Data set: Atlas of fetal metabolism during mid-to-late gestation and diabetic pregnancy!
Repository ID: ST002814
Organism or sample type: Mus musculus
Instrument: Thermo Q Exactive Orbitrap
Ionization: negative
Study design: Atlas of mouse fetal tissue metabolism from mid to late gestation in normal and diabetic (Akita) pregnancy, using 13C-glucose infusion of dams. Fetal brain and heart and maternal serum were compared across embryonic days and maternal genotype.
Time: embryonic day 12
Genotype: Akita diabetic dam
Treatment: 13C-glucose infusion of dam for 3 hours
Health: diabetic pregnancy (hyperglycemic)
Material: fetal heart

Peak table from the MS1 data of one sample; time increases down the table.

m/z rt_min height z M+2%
140.015 8.76 3.5e4 - -
219.977 8.76 3.0e4 - -
201.050 8.76 2.4e4 - -
167.996 8.76 2.1e4 - -
140.033 8.76 2.1e4 - -
139.999 8.76 2.0e4 - -
420.109 8.76 1.4e4 - -
217.959 8.76 1.4e4 - -
280.012 8.76 1.3e4 - -
167.052 8.76 1.1e4 - -
163.075 8.76 1.0e4 - -
444.030 8.82 1.9e5 - -
351.098 8.82 1.9e5 1 -
208.024 8.82 9.8e4 - -
422.048 8.82 9.1e4 - -
160.023 8.82 8.5e4 - -
223.993 8.82 7.9e4 - -
466.012 8.82 7.7e4 - -
266.087 8.82 6.2e4 - -
585.050 8.82 6.0e4 - -
195.968 8.82 5.6e4 - -
295.080 8.82 5.3e4 - -
488.057 8.82 4.6e4 - -
263.941 8.82 4.2e4 - -
340.996 8.82 4.0e4 - -
492.116 8.82 3.7e4 - -
563.066 8.82 3.2e4 - -
318.985 8.82 3.2e4 - -
318.976 8.82 3.1e4 - -
164.034 8.82 3.0e4 - -
607.032 8.82 3.0e4 - -
123.018 8.82 2.9e4 - -
407.105 8.82 2.9e4 - -
103.030 8.82 2.9e4 - -
141.007 8.82 2.8e4 - -
179.008 8.82 2.7e4 - -
138.979 8.82 2.3e4 - -
655.117 8.82 2.2e4 - -
447.093 8.82 2.2e4 - -
340.958 8.82 2.1e4 - -
241.959 8.82 1.9e4 - -
379.006 8.82 1.7e4 - -
324.981 8.82 1.7e4 - -
380.988 8.82 1.4e4 - -
226.107 8.82 1.4e4 - -
233.102 8.82 1.1e4 - -
239.967 8.82 1.1e4 - -
279.251 8.82 8.9e3 - -
193.034 8.87 2.0e5 1 -
219.061 8.87 1.3e5 - -
201.985 8.87 1.1e5 - -
237.987 8.87 9.5e4 - -
180.003 8.87 8.4e4 - -
182.935 8.87 8.4e4 - -
139.992 8.87 8.1e4 - -
102.026 8.87 7.9e4 - -
324.993 8.87 6.6e4 - -
274.140 8.87 6.2e4 - -
161.007 8.87 5.4e4 - -
179.990 8.87 4.1e4 - -
346.975 8.87 3.8e4 - -
390.096 8.87 3.8e4 - -
246.072 8.87 3.7e4 - -
622.066 8.87 3.4e4 - -
167.008 8.87 3.4e4 - -
370.029 8.87 3.2e4 - -
235.961 8.87 3.0e4 - -
373.080 8.87 2.9e4 - -
514.099 8.87 2.7e4 - -
400.988 8.87 2.6e4 - -
249.014 8.87 2.4e4 - -
210.985 8.87 2.2e4 - -
219.983 8.87 2.2e4 - -
281.951 8.87 2.1e4 - -
140.017 8.87 2.0e4 - -
487.995 8.87 2.0e4 - -
232.020 8.87 1.9e4 - -
246.024 8.87 1.4e4 - -
185.027 8.87 1.4e4 - -
188.990 8.87 1.3e4 - -
329.123 8.87 1.0e4 - -
194.995 8.93 2.0e5 - -
138.018 8.93 1.7e5 - -
217.988 8.93 7.6e4 - -
209.019 8.93 5.8e4 - -
267.957 8.93 4.6e4 - -
259.969 8.93 4.2e4 - -
329.054 8.93 3.2e4 - -
463.061 8.93 2.4e4 - -
295.965 8.93 2.4e4 - -
224.019 8.93 2.2e4 - -
351.036 8.93 1.5e4 - -
392.011 8.93 1.4e4 - -
88.002 8.93 1.4e4 - -
240.142 8.93 1.2e4 - -
322.043 8.98 1.7e5 - -
503.159 8.98 5.4e4 - -
136.022 8.98 4.8e4 - -
260.124 8.98 2.8e4 - -
695.199 8.98 2.8e4 - -
182.945 8.98 2.1e4 - -
644.178 8.98 1.2e4 - -
320.074 9.04 1.6e5 - -
342.055 9.04 9.9e4 - -
296.007 9.04 8.1e4 - -
242.050 9.04 7.3e4 - -
610.163 9.04 6.2e4 - -
400.040 9.04 4.2e4 - -
336.070 9.04 3.8e4 - -
167.000 9.04 3.6e4 - -
182.898 9.04 3.3e4 - -
417.186 9.04 3.1e4 - -
139.005 9.04 2.6e4 - -
210.007 9.04 2.1e4 - -
281.935 9.04 2.1e4 - -
205.034 9.04 1.9e4 - -
313.034 9.04 1.7e4 - -
188.091 9.04 1.5e4 - -
127.050 9.04 1.1e4 - -
143.011 9.04 9.9e3 - -
215.091 9.04 9.6e3 - -
359.118 9.10 1.5e5 1 -
133.028 9.10 7.8e4 - -
364.065 9.10 7.5e4 - -
122.905 9.10 5.9e4 - -
387.116 9.10 5.6e4 - -
283.029 9.10 5.6e4 - -
349.160 9.10 5.4e4 - -
334.124 9.10 5.1e4 - -
215.031 9.10 4.9e4 1 37
245.102 9.10 4.8e4 - -
364.038 9.10 3.3e4 - -
422.022 9.10 3.1e4 - -
367.103 9.10 3.0e4 - -
185.075 9.10 2.6e4 - -
219.035 9.10 2.5e4 - -
219.047 9.10 2.4e4 - -
608.052 9.10 2.2e4 - -
133.002 9.10 2.0e4 - -
103.013 9.10 1.8e4 - -
125.023 9.10 1.6e4 - -
190.013 9.10 1.0e4 - -
140.916 9.15 1.4e5 - -
163.023 9.15 1.1e5 - -
201.037 9.15 1.1e5 - -
263.037 9.15 7.6e4 - -
71.012 9.15 6.8e4 - -
467.032 9.15 6.1e4 - -
236.987 9.15 5.5e4 - -
277.032 9.15 4.5e4 - -
241.029 9.15 4.5e4 - -
235.012 9.15 3.8e4 - -
345.081 9.15 3.7e4 - -
299.014 9.15 3.4e4 - -
222.061 9.15 3.2e4 - -
245.027 9.15 2.8e4 - -
105.934 9.15 2.6e4 - -
285.019 9.15 2.5e4 - -
105.018 9.15 2.3e4 - -
190.971 9.15 2.3e4 - -
228.048 9.15 2.1e4 - -
560.137 9.15 2.1e4 - -
199.096 9.15 1.5e4 - -
253.085 9.15 1.4e4 - -
72.992 9.15 1.4e4 - -
158.081 9.15 1.3e4 - -
183.101 9.15 9.6e3 - -
258.037 9.15 9.3e3 - -
265.041 9.21 1.5e5 - -
262.031 9.21 1.1e5 - -
133.030 9.21 1.0e5 - -
133.008 9.21 6.0e4 - -
281.003 9.21 3.8e4 - -
205.024 9.21 3.8e4 - -
118.013 9.21 3.3e4 - -
164.996 9.21 3.2e4 - -
133.032 9.21 2.4e4 - -
165.074 9.21 2.4e4 - -
154.995 9.21 2.2e4 - -
121.043 9.21 1.4e4 - -
154.013 9.21 1.2e4 - -
142.086 9.21 9.1e3 - -
292.042 9.26 1.3e5 - -
198.003 9.26 9.6e4 - -
200.985 9.26 8.7e4 - -
293.045 9.26 8.0e4 1 -
132.994 9.26 5.5e4 - -
229.070 9.26 3.5e4 - -
162.018 9.26 2.9e4 - -
82.004 9.26 2.7e4 - -
211.032 9.26 2.3e4 - -
311.014 9.26 2.3e4 - -
161.034 9.26 1.2e4 - -
162.898 9.26 1.0e4 - -
146.008 9.31 5.6e4 - -
164.993 9.31 5.6e4 - -
168.989 9.31 5.0e4 - -
406.091 9.31 4.8e4 - -
414.096 9.31 2.7e4 - -
137.980 9.31 2.5e4 - -
